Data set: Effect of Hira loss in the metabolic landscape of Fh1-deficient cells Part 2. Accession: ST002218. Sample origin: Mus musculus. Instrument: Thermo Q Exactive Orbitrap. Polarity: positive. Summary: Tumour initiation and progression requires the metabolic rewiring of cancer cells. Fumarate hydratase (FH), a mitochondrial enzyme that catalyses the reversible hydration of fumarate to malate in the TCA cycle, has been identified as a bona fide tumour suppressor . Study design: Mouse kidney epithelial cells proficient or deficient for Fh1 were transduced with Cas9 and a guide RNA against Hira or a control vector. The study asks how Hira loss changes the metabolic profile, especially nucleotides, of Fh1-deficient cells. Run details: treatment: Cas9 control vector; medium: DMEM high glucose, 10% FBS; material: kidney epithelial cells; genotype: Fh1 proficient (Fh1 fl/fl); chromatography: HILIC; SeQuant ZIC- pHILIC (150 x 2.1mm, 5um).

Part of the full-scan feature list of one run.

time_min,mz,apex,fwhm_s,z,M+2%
11.68,212.084,5.8e5,18,-,-
11.68,767.336,4.7e5,5,-,-
11.68,414.163,4.4e5,9,-,-
11.68,839.447,3.5e5,12,-,-
11.68,831.445,2.9e5,11,-,-
11.68,105.074,2.8e5,31,-,-
11.68,132.102,2.6e5,95,-,-
11.68,208.163,2.1e5,33,-,-
11.68,97.040,1.5e5,114,-,-
11.68,87.044,1.3e5,6,-,-
11.68,158.081,1.2e5,15,-,-
11.71,831.196,7.6e5,13,-,-
11.71,831.363,6.1e5,11,-,-
11.71,157.097,2.1e5,7,-,-
11.71,145.133,2.1e5,14,-,-
11.71,835.002,2.0e5,18,-,-
11.71,401.195,1.9e5,17,-,-
11.71,111.066,1.8e5,17,-,-
11.73,212.118,7.2e5,126,1,-
11.73,250.093,4.5e5,19,-,-
11.73,157.170,4.2e5,29,-,-
11.73,129.139,4.1e5,19,-,-
11.73,831.530,3.2e5,11,-,-
11.73,303.177,2.2e5,6,-,-
11.73,541.160,1.7e5,7,-,-
11.73,112.087,1.6e5,15,-,-
11.73,275.103,1.5e5,7,-,-
11.73,130.159,1.4e5,14,-,-
11.73,89.060,1.3e5,29,-,-
11.75,250.051,7.2e5,7,-,-
11.75,445.164,7.0e5,7,-,-
11.75,330.073,6.9e5,23,-,-
11.75,255.064,4.4e5,9,-,-
11.75,216.066,2.9e5,6,-,-
11.75,770.927,2.4e5,9,-,-
11.75,111.055,2.0e5,16,-,-
11.75,115.095,1.5e5,67,-,-
11.75,425.214,1.4e5,7,-,-
11.77,203.052,1.0e6,6,-,-
11.77,262.151,8.3e5,7,-,-
11.77,260.053,7.8e5,7,-,-
11.77,88.076,7.3e5,29,-,-
11.77,110.071,3.9e5,10,-,-
11.77,244.079,3.6e5,6,-,-
11.77,325.043,2.9e5,11,-,-
11.77,232.093,2.9e5,7,-,-
11.77,306.130,1.5e5,5,-,-
11.77,245.150,1.3e5,30,-,-
11.79,830.861,3.8e5,25,-,-
11.79,839.604,3.3e5,7,-,-
11.79,160.097,2.4e5,178,-,-
11.79,813.963,2.0e5,21,-,-
11.79,179.049,1.6e5,20,-,-
11.79,122.096,1.5e5,39,-,-
11.81,519.179,1.1e6,10,1,-
11.81,559.158,6.8e5,19,-,-
11.81,296.064,3.3e5,9,-,-
11.81,212.079,2.8e5,25,-,-
11.81,767.258,2.5e5,11,-,-
11.81,171.076,2.4e5,12,-,-
11.81,191.066,2.3e5,11,-,-
11.81,310.096,1.9e5,35,-,-
11.81,101.071,1.5e5,20,-,-
11.81,835.086,1.3e5,10,-,-
11.83,262.103,1.1e6,7,1,-
11.83,120.066,6.3e5,93,-,-
11.83,315.059,4.5e5,9,-,-
11.83,767.105,4.2e5,7,-,-
11.83,187.071,3.1e5,9,-,-
11.83,158.154,2.3e5,375,-,-
11.83,191.111,1.9e5,30,-,-
11.83,166.086,1.8e5,20,-,-
11.83,462.146,1.5e5,16,-,-
11.83,394.189,1.2e5,10,-,-
11.85,234.025,6.4e5,20,-,-
11.85,293.098,3.3e5,6,-,-
11.85,263.054,2.5e5,9,-,-
11.85,264.047,2.1e5,5,-,-
11.85,82.053,1.6e5,9,-,-
11.87,212.103,6.2e5,31,-,-
11.87,445.061,4.8e5,14,-,-
11.87,212.032,4.8e5,5,-,-
11.87,184.005,4.5e5,16,-,-
11.87,432.280,3.4e5,165,-,-
11.87,184.087,2.9e5,9,-,-
11.87,405.120,2.8e5,10,-,-
11.87,191.128,1.7e5,364,-,-
11.87,634.166,1.7e5,10,-,-
11.87,252.188,1.4e5,6,-,-
11.87,239.149,1.4e5,198,-,-
11.89,184.066,1.2e6,10,-,-
11.89,403.232,9.7e5,56,-,-
11.89,213.094,5.9e5,45,-,-
11.89,656.096,3.4e5,10,-,-
11.89,606.145,3.2e5,7,-,-
11.89,343.164,2.5e5,15,-,-
11.89,95.060,2.4e5,45,-,-
11.89,688.971,2.2e5,20,-,-
11.89,108.081,1.5e5,7,-,-
11.89,617.698,1.4e5,7,-,-
11.89,790.572,1.4e5,10,-,-
11.91,213.040,1.2e6,9,-,-
11.91,819.124,1.1e6,11,1,-
11.91,138.055,9.1e5,9,-,-
11.91,845.150,6.6e5,7,-,-
11.91,400.244,5.6e5,41,-,-
11.91,422.036,5.6e5,11,-,-
11.91,405.009,4.5e5,9,-,-
11.91,279.686,3.7e5,19,-,-
11.91,195.017,3.1e5,9,-,-
11.91,814.237,2.6e5,9,-,-
11.91,483.046,2.1e5,7,-,-
11.91,168.065,1.8e5,11,-,-
11.91,867.133,1.7e5,6,-,-
11.91,365.207,1.7e5,24,-,-
11.91,382.148,1.5e5,10,-,-
11.91,343.112,1.3e5,6,-,-
11.91,270.096,1.3e5,5,-,-
11.93,290.020,5.0e5,10,-,-
11.93,519.127,4.4e5,14,-,-
11.93,144.065,3.6e5,10,-,-
11.93,415.122,2.0e5,6,-,-
11.93,183.078,2.0e5,19,-,-
11.93,616.045,1.9e5,9,-,-
11.93,689.125,1.6e5,16,-,-
11.93,164.136,1.6e5,354,-,-
11.93,126.055,1.3e5,9,-,-
11.93,170.057,1.2e5,10,-,-
11.95,194.118,8.2e5,385,-,-
11.95,790.496,2.9e5,12,-,-
11.95,688.816,2.7e5,6,-,-
11.95,212.071,2.0e5,10,-,-
11.95,130.159,1.7e5,82,-,-
11.95,361.222,1.5e5,18,-,-
11.98,292.114,1.2e6,9,1,-
11.98,212.087,8.4e5,25,-,-
11.98,216.014,4.8e5,20,-,-
11.98,332.185,1.8e5,31,-,-
11.98,856.368,1.6e5,11,-,-
12.00,615.154,9.5e5,9,1,-
12.00,112.051,2.4e5,13,-,-
12.00,274.092,2.3e5,13,-,-
12.00,841.106,1.8e5,14,-,-
12.00,292.102,1.6e5,13,-,-
12.00,168.069,1.3e5,16,-,-
12.00,401.247,1.2e5,16,-,-
12.02,324.059,7.1e5,10,-,-
12.02,630.070,3.9e5,11,-,-
12.02,767.336,1.8e5,18,-,-
12.04,349.117,4.4e5,43,-,-
12.04,382.200,3.3e5,14,-,-
12.04,830.780,3.2e5,20,3,-
12.04,639.072,2.6e5,8,-,-
12.04,814.328,2.5e5,10,-,-
12.04,212.181,2.3e5,11,-,-
12.04,766.949,2.1e5,7,-,-
12.04,204.134,1.9e5,6,-,-
12.04,142.086,1.6e5,18,-,-
12.06,262.103,1.2e6,13,1,-
12.06,232.140,5.4e5,6,-,-
12.06,212.081,3.7e5,18,-,-
12.06,250.051,3.2e5,8,-,-
12.06,689.048,2.7e5,20,-,-
12.06,404.236,2.6e5,44,-,-
12.06,746.384,2.5e5,9,-,-
12.06,212.066,1.9e5,10,-,-
12.06,401.195,1.7e5,6,-,-
12.06,110.071,1.6e5,13,-,-
12.06,473.191,1.4e5,6,-,-
12.06,445.112,1.3e5,10,-,-
12.06,446.180,1.2e5,9,-,-
12.08,315.158,1.1e6,11,1,-
12.08,88.076,7.2e5,55,-,-
12.08,831.196,4.7e5,19,-,-
12.08,86.060,4.7e5,40,-,-
12.08,146.165,4.5e5,6,-,-
12.08,830.946,4.1e5,9,-,-
12.08,330.073,3.5e5,8,-,-
12.08,391.284,2.9e5,352,-,-
12.08,123.040,2.8e5,14,-,-
12.08,104.103,2.7e5,5,-,-
12.08,236.073,1.8e5,6,-,-
12.08,349.054,1.7e5,9,-,-
12.08,767.027,1.6e5,15,-,-
12.08,342.202,1.6e5,9,-,-
12.08,231.026,1.6e5,16,-,-
12.08,131.053,1.3e5,16,-,-
12.08,112.087,1.2e5,6,-,-
12.10,114.091,1.5e6,389,-,-
12.10,450.018,5.0e5,10,-,-
12.10,767.180,2.4e5,11,-,-
12.10,212.128,2.1e5,21,-,-
12.10,99.055,1.4e5,16,-,-
12.10,127.087,1.2e5,20,-,-
12.12,639.124,1.3e6,5,-,-
12.14,357.055,3.6e5,7,-,-
12.14,253.008,1.3e5,16,-,-
12.14,142.026,1.3e5,10,-,-
12.14,247.094,1.2e5,9,-,-
12.16,138.055,7.6e5,9,-,-
12.16,221.077,5.0e5,11,-,-
12.16,104.110,4.1e5,11,-,-
12.16,233.042,3.3e5,9,-,-
12.16,144.065,3.0e5,11,-,-
12.16,168.065,2.0e5,9,-,-
12.16,203.007,1.2e5,29,-,-
12.18,336.894,8.6e5,28,-,-
12.18,268.103,2.7e5,16,-,-
12.18,104.078,1.4e5,9,-,-
12.21,116.011,2.1e5,18,-,-
12.21,357.934,1.7e5,31,-,-
12.23,140.011,1.3e6,15,-,-
12.23,433.887,7.6e5,25,-,-
12.23,196.961,4.2e5,13,-,-
12.23,146.980,3.6e5,83,-,-
12.23,392.914,1.6e5,11,-,-
12.23,507.918,1.4e5,14,-,-
12.23,311.964,1.3e5,14,-,-
12.25,184.070,2.7e5,8,-,-
12.25,400.900,1.3e5,18,-,-
12.25,630.320,1.3e5,23,-,-
12.27,144.982,7.7e5,92,-,-
12.27,248.087,5.7e5,10,-,-
12.27,294.938,1.5e5,15,-,-
12.27,97.028,1.3e5,15,-,-
12.31,184.048,1.5e5,11,-,-
12.31,245.056,1.4e5,9,-,-
12.33,324.059,3.6e5,16,-,-
12.33,184.066,1.2e5,14,-,-
12.35,617.697,1.2e6,31,-,-
12.37,705.939,1.4e6,54,-,-
12.37,353.920,1.9e5,26,-,-
12.39,706.655,5.5e5,33,-,-
12.39,618.574,3.7e5,43,-,-
12.39,549.399,2.2e5,10,-,-
12.39,145.049,1.9e5,9,-,-
12.39,260.053,1.7e5,10,-,-
12.39,187.071,1.2e5,9,-,-
12.39,176.961,1.2e5,30,-,-
12.41,205.082,1.4e6,9,1,-
12.41,705.796,6.7e5,28,1,-
12.41,549.622,1.9e5,9,-,-
12.41,720.222,1.8e5,20,-,-
12.41,278.063,1.7e5,10,-,-
12.44,706.511,9.9e5,34,-,-
12.44,263.052,5.7e5,11,-,-
12.44,823.594,4.5e5,39,-,-
12.44,144.048,3.1e5,23,-,-
12.44,276.155,3.0e5,10,-,-
12.44,619.822,1.7e5,9,-,-
12.44,720.507,1.4e5,9,-,-
12.44,140.082,1.3e5,20,-,-
12.44,630.195,1.2e5,19,-,-
12.46,122.071,5.8e5,25,-,-
12.46,109.028,3.3e5,11,-,-
12.46,267.107,1.7e5,25,-,-
12.46,285.034,1.6e5,11,-,-
12.46,139.098,1.6e5,19,-,-
12.48,706.368,1.5e6,33,-,-
12.48,142.948,4.1e5,23,-,-
12.48,823.427,3.9e5,30,3,-
12.48,830.946,3.2e5,18,-,-
12.48,823.928,2.9e5,14,-,-
12.48,358.876,2.0e5,24,-,-
12.48,430.862,1.8e5,34,-,-
12.48,720.365,1.5e5,20,-,-
12.50,438.842,9.6e5,31,-,-
12.50,258.662,8.5e5,16,-,-
12.50,549.288,1.8e5,21,-,-
12.50,330.073,1.6e5,20,-,-
12.52,266.115,5.2e5,24,-,-
12.52,414.884,4.0e5,34,-,-
12.52,260.197,3.0e5,11,-,-
12.52,620.197,1.7e5,13,-,-
12.54,460.824,2.3e5,31,-,-
12.54,823.261,2.2e5,14,-,-
12.58,261.037,7.1e5,8,-,-
12.58,213.048,3.5e5,9,-,-
12.58,259.164,3.1e5,15,-,-
12.58,171.005,2.3e5,11,-,-
12.58,240.925,1.7e5,19,-,-
12.58,173.056,1.2e5,5,-,-
12.60,243.026,9.3e5,10,-,-
12.60,283.019,6.9e5,19,-,-
12.60,134.045,4.2e5,9,-,-
12.63,273.037,7.3e5,13,-,-
12.63,313.029,3.6e5,10,-,-
12.63,219.005,2.3e5,11,-,-
12.63,237.016,1.7e5,10,-,-
12.63,639.124,1.6e5,29,-,-
12.63,831.365,1.6e5,8,-,-
12.63,619.948,1.5e5,28,-,-
12.65,492.008,1.4e5,19,-,-
12.67,618.449,9.3e5,37,-,-
12.67,618.700,3.1e5,14,-,-
12.67,620.073,2.2e5,11,-,-
12.67,824.095,2.1e5,37,-,-
12.67,830.779,2.1e5,9,-,-
12.67,441.111,2.0e5,8,-,-
12.67,706.941,1.5e5,26,-,-
12.69,184.082,1.5e5,24,-,-
12.69,291.047,1.4e5,13,-,-
12.71,98.984,8.0e5,6,-,-
12.71,687.021,2.0e5,10,-,-
12.71,426.991,1.7e5,18,-,-
12.71,549.510,1.7e5,24,-,-
12.71,212.011,1.7e5,33,-,-
12.73,589.044,1.4e6,11,1,-
12.73,291.130,7.9e5,10,1,-
12.73,665.039,6.8e5,11,1,-
12.73,831.029,3.7e5,23,-,-
12.73,767.181,2.6e5,11,-,-
12.73,502.986,2.5e5,10,-,-
12.73,228.123,2.4e5,123,-,-
12.73,611.026,2.1e5,11,-,-
12.73,824.264,1.8e5,14,-,-
12.73,708.367,1.7e5,18,-,-
12.75,212.091,1.4e6,11,-,-
12.75,567.062,6.5e5,9,1,-
12.75,484.276,3.9e5,11,-,-
12.75,347.170,3.3e5,315,-,-
12.75,809.011,2.9e5,9,-,-
12.75,500.023,2.4e5,15,-,-
12.75,708.511,1.5e5,23,-,-
12.75,184.067,1.5e5,33,-,-
12.75,619.822,1.5e5,15,-,-
12.77,621.193,2.9e5,25,-,-
12.77,828.423,2.1e5,20,-,-
12.77,158.081,1.8e5,342,-,-
12.77,708.654,1.6e5,13,-,-
12.79,752.071,4.7e5,8,-,-
12.79,212.075,1.7e5,34,-,-
12.81,207.998,5.1e5,6,-,-
12.81,830.863,3.1e5,15,-,-
12.81,767.258,2.4e5,9,-,-
12.81,88.039,2.2e5,8,-,-
12.81,212.065,2.2e5,24,-,-
12.81,620.197,1.6e5,13,-,-
12.84,205.155,9.3e5,13,1,-
12.84,303.047,2.3e5,15,-,-
12.84,158.096,1.2e5,303,-,-
12.86,206.152,5.4e5,14,2,-
12.86,177.051,5.4e5,6,-,-
12.86,134.045,5.0e5,9,-,-
12.86,831.280,3.7e5,10,-,-
12.86,693.011,3.5e5,6,-,-
12.86,313.176,2.6e5,324,-,-
12.86,397.165,1.4e5,11,-,-
12.88,327.596,8.8e5,9,2,-
12.88,709.934,6.8e5,18,-,-
12.88,710.077,6.5e5,20,-,-
12.88,831.196,3.8e5,8,-,-
12.88,605.979,3.3e5,30,-,-
12.88,621.568,3.0e5,18,-,-
12.88,719.090,2.9e5,24,-,-
12.88,86.096,1.4e5,34,-,-
12.90,383.217,3.2e5,321,-,-
12.90,212.011,2.8e5,19,-,-
12.90,710.507,2.6e5,16,-,-
12.90,538.083,2.3e5,9,-,-
12.90,779.792,1.7e5,10,-,-
12.92,212.087,1.0e6,38,-,-
12.92,525.029,7.8e5,13,-,-
12.92,709.791,6.2e5,16,-,-
12.92,725.925,3.5e5,34,-,-
12.92,714.558,3.0e5,8,-,-
12.92,364.065,2.9e5,15,-,-
12.92,139.018,2.4e5,14,-,-
12.92,212.071,1.5e5,15,-,-
12.92,827.753,1.3e5,14,3,-
12.94,529.970,1.2e6,9,1,16
12.94,570.999,1.1e6,14,1,18
12.94,710.221,4.2e5,29,-,-
12.94,621.444,4.2e5,11,-,-
12.94,627.948,4.0e5,23,1,-
12.94,621.318,3.8e5,16,-,-
12.94,347.149,2.6e5,19,-,-
12.94,709.647,2.2e5,42,-,-
12.94,827.920,2.2e5,14,-,-
12.94,365.207,1.7e5,77,-,-
12.94,546.998,1.5e5,9,-,-
12.96,213.094,6.9e5,53,-,-
12.96,710.364,4.8e5,14,-,-
12.98,831.114,4.2e5,20,-,-
12.98,401.247,1.4e5,119,-,-
12.98,394.189,1.3e5,40,-,-
12.98,125.107,1.2e5,155,-,-
13.00,98.984,9.6e5,20,-,-
13.00,104.107,8.2e5,5,-,-
13.00,261.037,7.6e5,9,-,-
13.00,225.016,6.6e5,9,-,-
13.00,243.026,6.5e5,9,-,-
13.00,127.039,6.0e5,9,-,-
13.00,278.063,5.8e5,9,-,-
13.00,283.019,4.2e5,11,-,-
13.00,207.005,2.4e5,9,-,-
13.00,395.161,2.1e5,29,-,-
13.00,564.358,1.9e5,92,-,-
13.00,374.156,1.6e5,7,-,-
13.00,168.069,1.5e5,35,-,-
